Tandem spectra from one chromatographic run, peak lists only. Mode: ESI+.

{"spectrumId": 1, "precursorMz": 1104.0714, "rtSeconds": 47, "x": [115.017, 180.134, 181.078, 182.084, 183.100, 337.195, 400.116, 506.758, 597.261, 674.057, 676.737, 693.532, 719.528, 790.965, 814.780, 894.627, 922.009, 944.005, 980.074, 1015.518, 1025.902], "int": [32, 29, 24, 24, 100, 32, 4, 21, 22, 14, 29, 14, 4, 21, 10, 4, 27, 47, 12, 28, 13]}

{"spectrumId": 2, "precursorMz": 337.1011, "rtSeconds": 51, "x": [145.819, 236.051, 257.255, 279.052, 335.141, 335.188, 337.105], "int": [30, 43, 27, 31, 39, 34, 100]}

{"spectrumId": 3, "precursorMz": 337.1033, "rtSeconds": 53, "x": [260.184, 266.986, 334.208, 335.126, 335.337, 337.108], "int": [5, 26, 18, 35, 42, 100]}

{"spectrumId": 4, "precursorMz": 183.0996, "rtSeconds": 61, "x": [98.937, 99.046, 108.941, 121.111, 124.108, 125.060, 125.993, 141.959, 142.961, 145.929, 156.135, 159.969, 170.066, 175.898, 179.987, 181.083, 183.099], "int": [19, 9, 12, 8, 15, 12, 11, 54, 9, 10, 19, 11, 14, 12, 16, 14, 100]}

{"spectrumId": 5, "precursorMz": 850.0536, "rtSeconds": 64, "x": [108.937, 175.980, 265.103, 270.903, 299.925, 315.934, 319.941, 320.906, 346.987, 403.939, 411.931, 411.971, 413.257, 431.954, 449.954, 452.936, 471.960, 524.962, 543.974, 544.973, 551.927, 563.958, 570.899, 583.955, 593.018, 655.967, 675.971, 695.978, 697.002, 747.075, 808.010, 808.091, 808.997, 809.059, 810.003, 850.052], "int": [24, 39, 36, 31, 27, 26, 38, 40, 29, 23, 20, 19, 29, 29, 29, 38, 42, 32, 19, 24, 20, 25, 29, 24, 29, 32, 21, 20, 32, 30, 100, 28, 32, 33, 33, 30]}

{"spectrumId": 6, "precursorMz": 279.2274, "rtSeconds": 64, "x": [99.989, 100.072, 133.099, 149.024, 219.211, 235.950, 243.121, 277.209], "int": [24, 14, 35, 100, 40, 38, 36, 29]}

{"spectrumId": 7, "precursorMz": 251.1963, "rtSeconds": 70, "x": [115.950, 164.979, 227.958, 229.993, 233.106, 249.140, 249.185, 249.254, 251.194], "int": [100, 82, 60, 64, 98, 86, 74, 70, 80]}

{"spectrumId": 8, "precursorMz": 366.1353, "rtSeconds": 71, "x": [125.094, 173.153, 263.831, 265.959, 282.884, 288.117, 292.158, 324.177, 327.161, 343.938, 362.790, 366.136], "int": [96, 80, 84, 25, 100, 87, 49, 55, 55, 51, 20, 62]}

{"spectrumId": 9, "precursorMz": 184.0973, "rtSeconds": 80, "x": [97.967, 98.968, 101.953, 113.961, 115.967, 139.038, 141.099, 141.960, 142.958, 148.974, 155.095, 156.135, 157.136, 159.972, 163.937, 165.086, 178.099, 182.089, 182.199], "int": [33, 29, 26, 33, 33, 34, 41, 100, 29, 32, 14, 29, 34, 39, 29, 29, 31, 30, 37]}

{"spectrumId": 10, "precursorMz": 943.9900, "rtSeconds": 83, "x": [278.154, 433.133, 473.881, 482.477, 547.573, 555.890, 585.798, 596.828, 616.278, 667.115, 668.972, 720.938, 759.178, 774.018, 785.383, 793.071, 828.753, 878.567, 887.409, 921.967, 926.578, 934.458, 941.004, 943.985], "int": [10, 5, 7, 9, 1, 8, 9, 9, 7, 6, 4, 3, 10, 7, 9, 5, 6, 7, 7, 6, 4, 3, 12, 100]}

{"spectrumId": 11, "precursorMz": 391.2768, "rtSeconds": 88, "x": [121.024, 129.052, 136.020, 149.029, 150.025, 158.930, 163.871, 167.044, 229.999, 247.091, 262.149, 274.093, 279.168, 297.116, 331.202, 350.037, 359.669, 370.208, 371.216, 379.170], "int": [36, 22, 21, 100, 35, 32, 46, 52, 23, 38, 25, 5, 38, 24, 36, 25, 34, 32, 24, 41]}

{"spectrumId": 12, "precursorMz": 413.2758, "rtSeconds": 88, "x": [115.047, 207.109, 217.071, 257.910, 289.095, 302.873, 302.900, 317.085, 319.126, 346.194, 361.286, 363.325, 363.359, 370.216, 392.848, 396.382, 411.369], "int": [71, 100, 69, 62, 92, 67, 56, 79, 79, 77, 42, 23, 79, 98, 75, 69, 56]}

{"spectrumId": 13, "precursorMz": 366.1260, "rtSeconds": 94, "x": [103.051, 213.997, 217.065, 245.719, 246.306, 255.133, 260.162, 320.183, 340.001, 343.994, 347.154], "int": [67, 86, 67, 100, 41, 74, 74, 90, 84, 61, 76]}

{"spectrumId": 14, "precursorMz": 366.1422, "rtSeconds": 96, "x": [171.132, 243.093, 256.094, 280.020, 285.825, 313.198, 324.664, 334.237, 349.051, 357.141, 359.242, 363.173, 366.137], "int": [67, 63, 43, 83, 45, 43, 32, 100, 35, 10, 27, 52, 50]}

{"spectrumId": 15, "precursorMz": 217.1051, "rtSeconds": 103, "x": [113.967, 125.021, 131.034, 141.056, 160.909, 192.999, 201.149, 215.090, 215.128, 217.105], "int": [30, 21, 29, 25, 14, 34, 17, 17, 25, 100]}

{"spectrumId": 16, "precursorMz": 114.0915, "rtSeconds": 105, "x": [113.055, 113.104, 113.965, 114.092], "int": [25, 27, 25, 100]}

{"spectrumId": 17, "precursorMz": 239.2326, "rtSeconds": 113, "x": [117.956, 158.975, 163.072, 185.928, 196.923, 208.115, 212.039, 218.931, 219.143, 221.115, 223.162, 237.119], "int": [11, 24, 100, 33, 41, 32, 21, 50, 21, 38, 28, 44]}

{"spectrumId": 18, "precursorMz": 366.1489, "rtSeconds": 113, "x": [105.030, 109.849, 223.165, 224.995, 232.857, 271.063, 273.270, 309.126, 319.923, 325.177, 351.241], "int": [88, 12, 67, 94, 48, 100, 46, 37, 71, 67, 60]}

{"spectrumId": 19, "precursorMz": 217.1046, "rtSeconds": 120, "x": [194.948, 201.906, 215.081, 217.103], "int": [34, 34, 36, 100]}

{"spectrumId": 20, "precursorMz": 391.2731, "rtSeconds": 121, "x": [149.025, 166.817, 167.038, 213.133, 220.882, 233.100, 279.121, 279.159, 280.260, 311.152, 314.334, 316.086, 341.308, 347.161, 352.205, 368.193, 370.211, 371.228, 389.306], "int": [100, 10, 41, 5, 33, 46, 14, 29, 19, 26, 38, 29, 21, 25, 33, 42, 25, 12, 29]}

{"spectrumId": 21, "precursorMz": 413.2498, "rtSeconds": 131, "x": [203.121, 225.111, 234.967, 290.725, 313.949, 341.242, 350.928, 353.217, 353.277, 411.398], "int": [100, 65, 100, 98, 13, 85, 67, 98, 59, 67]}

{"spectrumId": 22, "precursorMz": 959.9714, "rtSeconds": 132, "x": [156.954, 246.028, 265.963, 271.034, 307.277, 333.986, 373.078, 452.503, 456.020, 476.849, 582.993, 655.960, 705.826, 707.783, 718.952, 721.110, 740.539, 769.335, 769.760, 798.107, 801.338, 809.483, 819.566, 846.576, 862.395, 918.948, 957.765, 957.992, 958.443, 959.968], "int": [24, 42, 22, 29, 5, 38, 37, 27, 33, 33, 24, 35, 37, 5, 18, 36, 37, 5, 5, 22, 35, 29, 39, 26, 20, 34, 25, 33, 13, 100]}

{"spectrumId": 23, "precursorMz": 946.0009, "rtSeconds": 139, "x": [309.238, 329.007, 602.507, 607.878, 665.707, 833.913, 860.077, 895.277, 901.576, 905.471, 911.849, 926.706, 942.819, 943.308, 943.994, 944.069, 944.195, 945.990], "int": [12, 7, 11, 11, 10, 9, 9, 16, 11, 4, 9, 10, 7, 9, 100, 12, 12, 10]}

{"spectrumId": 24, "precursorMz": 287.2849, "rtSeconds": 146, "x": [122.112, 129.050, 140.959, 153.130, 170.061, 223.032, 243.053, 265.239, 280.943, 285.129, 285.159, 285.281, 287.285], "int": [29, 31, 28, 29, 21, 26, 34, 19, 12, 30, 13, 100, 39]}

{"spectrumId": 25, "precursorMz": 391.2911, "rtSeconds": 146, "x": [75.920, 130.988, 148.914, 148.977, 149.022, 150.026, 165.040, 167.035, 169.050, 231.084, 281.063, 301.921, 311.169, 319.112, 320.169, 329.174, 366.900, 368.938, 381.868, 389.258, 391.287], "int": [9, 38, 17, 20, 100, 34, 17, 28, 28, 25, 21, 17, 19, 23, 23, 29, 20, 28, 20, 15, 19]}

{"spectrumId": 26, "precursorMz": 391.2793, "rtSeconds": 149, "x": [121.029, 149.024, 167.037, 168.048, 186.969, 195.012, 215.192, 226.271, 236.140, 275.076, 311.169, 350.134, 361.192, 365.201, 372.061], "int": [41, 100, 46, 23, 23, 34, 5, 5, 25, 13, 28, 23, 43, 36, 30]}

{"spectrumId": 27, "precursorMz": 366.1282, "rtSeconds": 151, "x": [141.167, 171.140, 188.967, 226.915, 243.099, 257.099, 272.780, 305.250, 325.238, 339.227, 343.105], "int": [52, 60, 42, 45, 100, 31, 50, 33, 35, 39, 36]}

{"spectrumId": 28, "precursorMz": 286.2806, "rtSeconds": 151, "x": [89.900, 141.980, 149.064, 149.132, 212.755, 243.118, 244.230, 248.231, 269.058, 286.283], "int": [65, 34, 58, 47, 46, 75, 59, 40, 53, 100]}

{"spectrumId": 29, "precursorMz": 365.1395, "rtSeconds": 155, "x": [124.057, 139.042, 149.021, 193.085, 225.248, 247.169, 255.127, 292.002, 294.087, 321.748, 331.177, 341.224, 343.083, 354.947, 362.199, 363.139, 363.294], "int": [98, 82, 69, 65, 96, 88, 39, 98, 86, 73, 100, 78, 43, 84, 45, 51, 71]}

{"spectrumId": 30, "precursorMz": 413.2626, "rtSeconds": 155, "x": [191.883, 213.104, 261.113, 269.143, 275.079, 288.107, 297.256, 315.266, 321.170, 329.080, 341.238, 344.071, 344.940, 368.128, 411.341, 413.261], "int": [28, 33, 20, 29, 28, 28, 33, 11, 5, 37, 32, 26, 30, 34, 42, 100]}

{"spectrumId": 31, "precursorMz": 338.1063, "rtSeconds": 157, "x": [181.051, 205.086, 221.000, 225.105, 338.107], "int": [56, 44, 41, 49, 100]}

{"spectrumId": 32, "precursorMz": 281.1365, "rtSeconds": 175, "x": [102.053, 133.097, 139.870, 147.139, 160.077, 163.153, 173.067, 173.090, 179.968, 197.043, 203.107, 212.071, 221.074, 221.234, 223.094, 225.004, 239.002, 243.025, 245.136, 259.068, 279.119, 281.135], "int": [22, 81, 67, 64, 60, 45, 64, 60, 38, 43, 74, 100, 72, 50, 93, 64, 43, 45, 83, 81, 57, 74]}

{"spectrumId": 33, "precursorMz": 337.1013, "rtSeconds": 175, "x": [114.057, 123.088, 141.189, 144.079, 154.914, 182.995, 206.059, 211.098, 215.067, 221.080, 230.056, 262.998, 273.938, 277.100, 281.133, 291.078, 292.179, 319.172, 320.044, 327.659, 329.799, 332.776, 333.220, 335.119], "int": [11, 70, 84, 60, 61, 82, 77, 100, 46, 70, 60, 23, 46, 56, 79, 77, 56, 61, 98, 51, 68, 32, 53, 79]}

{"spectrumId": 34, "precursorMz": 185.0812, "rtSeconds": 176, "x": [78.075, 97.971, 111.037, 113.963, 115.965, 115.980, 120.092, 125.904, 141.961, 142.956, 143.032, 145.929, 153.056, 154.060, 156.140, 161.971, 167.035, 167.149, 183.068, 185.082], "int": [14, 35, 36, 31, 27, 42, 56, 25, 34, 38, 16, 39, 66, 42, 35, 27, 39, 20, 48, 100]}

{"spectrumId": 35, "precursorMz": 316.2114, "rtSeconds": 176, "x": [102.094, 105.026, 105.040, 133.030, 133.049, 149.060, 151.039, 158.963, 170.061, 182.059, 189.060, 194.059, 195.064, 197.087, 201.123, 207.092, 209.084, 209.113, 210.073, 212.059, 227.056, 227.093, 227.999, 235.125, 239.144, 247.044, 252.100, 260.030, 263.088, 269.166, 274.008, 279.933, 281.102, 284.071, 285.021, 316.211], "int": [32, 12, 33, 32, 30, 25, 21, 26, 23, 26, 23, 28, 33, 33, 32, 25, 17, 7, 24, 31, 23, 48, 33, 19, 30, 23, 25, 21, 32, 26, 27, 21, 28, 37, 9, 100]}

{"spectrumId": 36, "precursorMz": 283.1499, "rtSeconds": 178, "x": [104.998, 105.067, 119.085, 131.013, 133.108, 177.857, 177.987, 192.079, 198.984, 203.076, 221.077, 243.233, 244.993, 247.254, 248.247, 250.085, 258.972, 259.812, 264.080, 265.084, 265.110, 266.148, 266.252, 267.120, 267.159, 277.080, 281.090, 281.136, 281.163, 283.153], "int": [29, 27, 28, 24, 21, 23, 25, 26, 17, 22, 22, 29, 17, 46, 17, 23, 3, 3, 20, 34, 16, 26, 14, 32, 20, 24, 21, 38, 27, 100]}

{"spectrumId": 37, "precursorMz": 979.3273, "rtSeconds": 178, "x": [154.065, 220.971, 224.977, 229.064, 253.052, 325.088, 369.114, 401.088, 499.269, 501.018, 501.094, 501.159, 501.825, 502.163, 503.159, 504.177, 505.161, 505.201, 506.217, 516.017, 531.045, 549.135, 553.209, 605.192, 625.110, 726.470, 733.256, 738.986, 755.170, 766.099, 770.523, 790.960, 793.128, 873.061, 922.035, 973.233], "int": [26, 23, 24, 18, 24, 24, 16, 17, 20, 23, 15, 100, 8, 36, 33, 19, 19, 20, 21, 15, 13, 12, 16, 20, 16, 21, 28, 27, 23, 21, 18, 11, 13, 16, 15, 7]}

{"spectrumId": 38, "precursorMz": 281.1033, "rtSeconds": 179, "x": [84.023, 106.952, 121.912, 128.917, 148.055, 149.020, 151.073, 159.126, 165.053, 166.935, 168.068, 181.084, 205.089, 205.157, 205.200, 221.086, 221.117, 229.254, 235.095, 247.241, 248.128, 264.022, 265.107, 269.065, 270.003, 279.121], "int": [39, 32, 43, 40, 68, 100, 53, 69, 41, 39, 40, 40, 36, 39, 32, 51, 36, 38, 44, 54, 37, 43, 28, 37, 52, 77]}

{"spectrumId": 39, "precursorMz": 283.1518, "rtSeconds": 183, "x": [88.034, 91.053, 120.090, 133.092, 139.005, 139.150, 149.906, 153.118, 167.148, 168.079, 170.139, 177.131, 177.157, 208.004, 220.107, 221.187, 223.014, 223.996, 242.083, 249.126, 265.132, 265.223, 266.146, 267.126, 268.080, 273.895, 281.138, 283.152], "int": [28, 27, 23, 17, 17, 29, 14, 17, 6, 22, 19, 19, 23, 22, 20, 21, 14, 24, 22, 19, 23, 16, 24, 19, 27, 29, 100, 67]}

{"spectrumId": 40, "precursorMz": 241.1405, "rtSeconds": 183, "x": [91.053, 105.073, 127.075, 159.139, 160.094, 161.133, 175.110, 183.009, 183.100, 187.078, 195.070, 200.128, 205.126, 207.102, 207.133, 209.119, 210.006, 211.011, 221.074, 223.103, 225.141, 235.186, 239.110, 241.140], "int": [24, 41, 40, 34, 27, 35, 32, 41, 29, 34, 27, 13, 24, 34, 27, 25, 31, 20, 45, 30, 37, 28, 23, 100]}

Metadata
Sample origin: Homo sapiens
Acquired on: maXis
This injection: clinical group: healthy; material: skin swab; extract: ethanol-water (1:1); method: electrospray ionization (positive), C18 reverse phase, maXis Impact
Dataset: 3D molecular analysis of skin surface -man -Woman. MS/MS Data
